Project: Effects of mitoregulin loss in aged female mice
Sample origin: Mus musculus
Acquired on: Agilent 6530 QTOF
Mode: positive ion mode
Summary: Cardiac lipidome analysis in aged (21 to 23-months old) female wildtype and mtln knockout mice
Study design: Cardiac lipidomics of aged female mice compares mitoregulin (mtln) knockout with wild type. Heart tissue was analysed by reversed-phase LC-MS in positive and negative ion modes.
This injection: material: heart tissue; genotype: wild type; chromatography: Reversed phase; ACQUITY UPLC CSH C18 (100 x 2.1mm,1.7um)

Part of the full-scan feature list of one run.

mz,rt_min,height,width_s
971.752,14.15,2.1e4,6
880.770,14.15,1.1e4,6
1032.898,14.15,4.4e3,8
907.794,14.16,1.8e4,6
1092.897,14.16,2.8e3,6
897.767,14.16,1.7e3,5
948.877,14.17,4.2e3,4
806.761,14.17,2.1e3,8
1016.021,14.17,2.0e3,8
746.740,14.17,1.8e3,6
841.731,14.17,1.7e3,6
1086.944,14.17,1.6e3,15
933.835,14.18,1.6e4,10
867.745,14.18,6.5e3,9
911.751,14.18,3.0e3,4
648.463,14.18,2.1e3,19
1072.927,14.18,1.9e3,15
832.778,14.19,3.4e3,13
772.757,14.19,3.1e3,6
893.761,14.22,2.0e4,7
973.763,14.22,1.6e4,11
261.131,14.22,6.2e3,16
132.139,14.22,1.7e3,34
858.794,14.23,1.5e4,6
999.914,14.23,1.4e4,8
921.759,14.23,7.3e3,6
131.162,14.23,5.2e3,18
344.229,14.23,4.4e3,47
886.829,14.23,2.2e3,4
833.786,14.23,2.2e3,11
919.779,14.24,1.7e4,6
548.503,14.24,3.8e3,16
680.481,14.24,2.6e3,65
1055.901,14.25,1.4e4,6
1143.007,14.25,9.8e3,5
1157.023,14.25,8.5e3,6
391.285,14.25,2.9e3,21
478.390,14.25,2.8e3,18
1026.886,14.25,1.6e3,5
983.816,14.27,2.1e4,6
1048.929,14.27,1.7e4,6
317.145,14.27,1.4e4,13
1062.944,14.27,1.3e4,6
1028.867,14.27,1.0e4,9
942.851,14.27,7.8e3,7
999.780,14.27,7.0e3,6
331.161,14.27,6.7e3,12
764.575,14.27,5.8e3,23
225.209,14.27,4.4e3,11
647.460,14.27,4.3e3,19
861.836,14.27,1.8e3,5
303.129,14.28,9.8e3,15
104.134,14.28,5.2e3,17
1025.922,14.28,4.7e3,9
887.754,14.28,4.4e3,3
239.223,14.28,3.1e3,11
211.193,14.28,2.4e3,12
305.157,14.28,2.3e3,12
492.405,14.28,2.2e3,17
940.830,14.29,2.4e4,7
992.895,14.29,5.7e3,4
663.455,14.29,1.9e3,23
1016.855,14.29,1.7e3,12
1019.911,14.29,1.6e3,6
1006.875,14.30,8.8e3,10
750.559,14.30,4.9e3,24
990.851,14.30,4.5e3,15
855.740,14.31,2.2e4,5
871.712,14.31,4.7e3,5
1074.937,14.31,2.0e3,7
964.835,14.34,1.7e4,10
894.842,14.34,1.5e4,6
897.729,14.34,1.4e4,6
1688.479,14.34,2.8e3,5
866.786,14.34,2.4e3,6
1683.522,14.35,4.0e3,4
1044.819,14.35,2.4e3,5
879.171,14.36,2.3e4,3
919.839,14.36,4.1e3,4
603.533,14.37,3.7e3,5
577.517,14.37,2.8e3,5
966.841,14.38,9.1e3,5
187.060,14.38,2.3e3,10
256.175,14.40,4.3e3,78
330.336,14.40,2.7e3,78
300.145,14.40,1.8e3,45
923.766,14.42,2.0e4,5
914.829,14.42,7.7e3,6
990.927,14.42,4.2e3,3
884.815,14.43,2.2e4,6
288.291,14.43,2.1e4,32
217.104,14.43,5.2e3,111
856.757,14.43,4.6e3,7
969.888,14.43,2.8e3,3
196.128,14.43,2.1e3,23
675.686,14.44,1.2e4,5
858.801,14.44,1.1e4,5
1333.338,14.44,8.0e3,4
1027.995,14.44,3.7e3,3
832.785,14.44,2.9e3,5
1326.293,14.44,2.7e3,4
1054.897,14.44,1.8e3,8
966.858,14.46,1.4e4,12
1010.900,14.46,8.6e3,8
949.778,14.46,8.2e3,4
1020.937,14.46,2.7e3,4
668.641,14.46,2.4e3,5
386.381,14.46,2.1e3,6
1339.293,14.46,2.0e3,3
1025.937,14.47,1.8e4,9
940.842,14.47,1.5e4,7
938.855,14.47,7.8e3,4
950.812,14.47,7.6e3,3
1055.905,14.47,3.7e3,6
240.152,14.47,2.4e3,46
1157.026,14.47,2.4e3,5
1143.014,14.47,2.3e3,6
1022.920,14.48,9.1e3,8
1048.935,14.48,7.1e3,6
809.781,14.48,3.9e3,6
894.841,14.48,3.8e3,3
1074.949,14.48,3.6e3,9
1088.962,14.48,2.7e3,9
838.789,14.49,1.0e4,6
1036.929,14.49,8.7e3,9
1062.946,14.49,6.6e3,7
810.771,14.49,1.9e3,6
782.755,14.49,1.7e3,4
813.704,14.49,1.6e3,24
959.819,14.50,2.0e4,4
935.850,14.50,1.9e4,6
1030.884,14.50,1.7e4,6
839.770,14.50,7.9e3,4
975.782,14.50,4.9e3,6
869.765,14.50,4.9e3,6
1038.946,14.51,2.1e4,9
1050.945,14.51,1.7e4,7
895.778,14.51,1.5e4,6
840.762,14.51,3.6e3,4
837.780,14.51,2.0e3,3
944.876,14.53,2.4e4,6
985.837,14.53,1.5e4,5
922.803,14.53,1.5e4,4
1064.960,14.53,1.3e4,7
1035.885,14.53,1.8e3,3
843.771,14.53,1.8e3,8
874.794,14.54,1.4e4,32
1056.904,14.54,6.1e3,9
766.580,14.54,1.7e3,15
1027.810,14.54,1.7e3,4
1076.960,14.55,6.5e3,6
261.132,14.55,6.3e3,31
1090.973,14.55,5.9e3,5
792.780,14.55,4.2e3,5
239.224,14.55,4.0e3,8
873.780,14.55,2.3e3,12
778.593,14.55,1.6e3,11
968.866,14.56,2.0e4,9
941.812,14.56,8.8e3,4
992.873,14.57,9.8e3,11
967.848,14.57,7.2e3,9
1020.921,14.57,6.6e3,5
1018.892,14.57,5.2e3,10
1072.957,14.57,2.2e3,11
574.592,14.57,2.1e3,4
1082.921,14.57,1.9e3,9
857.766,14.59,2.9e3,4
883.777,14.60,2.1e4,6
922.877,14.60,1.8e4,4
925.774,14.60,1.0e4,4
951.791,14.60,8.3e3,4
927.798,14.60,4.4e3,4
855.801,14.60,3.9e3,4
1062.899,14.61,5.0e3,4
1004.909,14.61,3.6e3,3
289.293,14.62,4.0e3,63
848.790,14.62,4.0e3,13
750.563,14.63,6.6e3,32
1177.018,14.63,1.6e3,4
995.887,14.65,7.7e3,13
478.391,14.65,3.8e3,31
830.796,14.65,3.0e3,6
804.781,14.65,1.6e3,6
1052.965,14.66,1.0e4,8
856.803,14.66,3.1e3,6
1084.941,14.66,2.4e3,11
1065.964,14.67,2.9e3,4
873.773,14.67,2.4e3,7
810.797,14.68,1.6e4,4
1066.975,14.68,1.0e4,9
866.825,14.68,7.8e3,6
841.764,14.68,6.4e3,5
1058.926,14.68,5.3e3,9
857.775,14.68,2.6e3,15
663.458,14.68,2.4e3,38
825.777,14.68,2.1e3,3
537.533,14.68,2.0e3,6
305.157,14.68,1.9e3,22
563.546,14.68,1.8e3,4
326.255,14.68,1.6e3,15
